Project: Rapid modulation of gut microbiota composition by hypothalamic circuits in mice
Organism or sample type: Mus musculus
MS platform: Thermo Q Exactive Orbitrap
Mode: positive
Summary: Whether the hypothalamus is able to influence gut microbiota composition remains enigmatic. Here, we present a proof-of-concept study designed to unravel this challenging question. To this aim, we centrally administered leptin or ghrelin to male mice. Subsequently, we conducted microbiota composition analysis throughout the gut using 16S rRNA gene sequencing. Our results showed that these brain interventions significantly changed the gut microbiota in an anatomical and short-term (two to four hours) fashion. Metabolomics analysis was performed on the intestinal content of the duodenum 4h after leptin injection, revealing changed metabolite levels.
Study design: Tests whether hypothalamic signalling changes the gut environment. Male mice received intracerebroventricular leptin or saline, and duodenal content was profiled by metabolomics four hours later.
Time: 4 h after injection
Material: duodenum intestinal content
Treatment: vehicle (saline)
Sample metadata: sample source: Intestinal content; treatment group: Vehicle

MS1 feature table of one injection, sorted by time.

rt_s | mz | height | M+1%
744 | 180.0870 | 5.1e4 | -
744 | 76.0575 | 5.0e4 | -
744 | 174.1125 | 5.0e4 | -
744 | 158.0812 | 4.9e4 | -
744 | 610.5395 | 4.8e4 | -
744 | 118.0519 | 3.3e4 | -
747 | 114.0621 | 6.6e5 | -
747 | 205.0819 | 5.8e5 | -
747 | 247.1651 | 4.8e5 | 17
747 | 229.1182 | 2.1e5 | -
747 | 302.0633 | 2.1e5 | -
747 | 132.0967 | 1.9e5 | -
747 | 205.1183 | 1.1e5 | -
747 | 156.0767 | 1.1e5 | -
747 | 145.0971 | 9.8e4 | -
747 | 112.0759 | 8.4e4 | -
747 | 147.0845 | 7.1e4 | -
747 | 228.1958 | 6.8e4 | -
747 | 153.1022 | 6.4e4 | -
747 | 374.3262 | 6.2e4 | -
747 | 131.0493 | 5.7e4 | -
747 | 126.0914 | 5.7e4 | -
747 | 130.0611 | 5.5e4 | -
747 | 154.0974 | 5.1e4 | -
747 | 181.9883 | 4.2e4 | -
750 | 104.1070 | 1.6e6 | -
750 | 177.0870 | 1.5e6 | -
750 | 148.0969 | 6.5e5 | -
750 | 133.0318 | 5.0e5 | -
750 | 203.1391 | 2.7e5 | -
750 | 215.1391 | 1.9e5 | -
750 | 146.1175 | 1.6e5 | -
750 | 144.0809 | 1.4e5 | -
750 | 192.1020 | 1.3e5 | -
750 | 167.0835 | 1.2e5 | -
750 | 131.0897 | 1.2e5 | -
750 | 142.0862 | 1.2e5 | -
750 | 175.1164 | 1.1e5 | -
750 | 175.1105 | 1.1e5 | -
750 | 114.1277 | 1.1e5 | -
750 | 160.1333 | 1.0e5 | -
750 | 155.0815 | 1.0e5 | -
750 | 121.0762 | 9.9e4 | -
750 | 204.1231 | 9.4e4 | -
750 | 75.0572 | 9.0e4 | -
750 | 130.1227 | 8.9e4 | -
750 | 138.0549 | 8.2e4 | -
750 | 100.1121 | 8.0e4 | -
750 | 156.1384 | 7.8e4 | -
750 | 222.1487 | 7.7e4 | -
750 | 165.1022 | 7.5e4 | -
750 | 154.0862 | 7.5e4 | -
750 | 324.0449 | 7.4e4 | -
750 | 143.1180 | 7.4e4 | -
750 | 206.1176 | 6.4e4 | -
750 | 196.0969 | 6.3e4 | -
750 | 131.1204 | 6.3e4 | -
750 | 190.0862 | 5.9e4 | -
750 | 185.0922 | 5.2e4 | -
750 | 139.0947 | 5.0e4 | -
750 | 120.0611 | 4.6e4 | -
750 | 192.1084 | 3.5e4 | -
753 | 74.0965 | 1.7e6 | -
753 | 62.0603 | 1.7e6 | -
753 | 246.1447 | 4.8e5 | -
753 | 204.0867 | 4.2e5 | -
753 | 372.3106 | 3.3e5 | -
753 | 401.2868 | 2.7e5 | -
753 | 333.1403 | 2.7e5 | -
753 | 90.0581 | 1.7e5 | -
753 | 336.1650 | 1.6e5 | -
753 | 144.0656 | 1.6e5 | -
753 | 168.1230 | 9.5e4 | -
753 | 105.0740 | 9.3e4 | -
753 | 186.0761 | 8.8e4 | -
753 | 306.1294 | 7.4e4 | -
753 | 127.0503 | 6.4e4 | -
753 | 73.0842 | 5.9e4 | -
753 | 469.2765 | 5.1e4 | -
753 | 107.0604 | 4.9e4 | -
753 | 152.1072 | 4.9e4 | -
753 | 178.1226 | 4.8e4 | -
753 | 109.0718 | 4.6e4 | -
756 | 113.0710 | 5.3e5 | -
756 | 114.0754 | 9.1e4 | -
756 | 388.3053 | 4.9e4 | -
756 | 324.2894 | 3.6e4 | -
760 | 498.3401 | 2.7e5 | 27
760 | 172.0717 | 5.8e4 | -
760 | 269.1072 | 5.3e4 | -
760 | 409.3135 | 4.1e4 | -
763 | 216.0547 | 5.2e5 | -
763 | 129.1023 | 2.7e5 | -
763 | 264.0971 | 2.4e5 | -
763 | 166.0975 | 5.2e4 | -
763 | 81.0648 | 5.0e4 | -
766 | 198.0526 | 1.7e6 | -
766 | 146.0812 | 8.5e5 | -
766 | 268.0944 | 4.4e5 | -
766 | 173.0210 | 3.7e5 | -
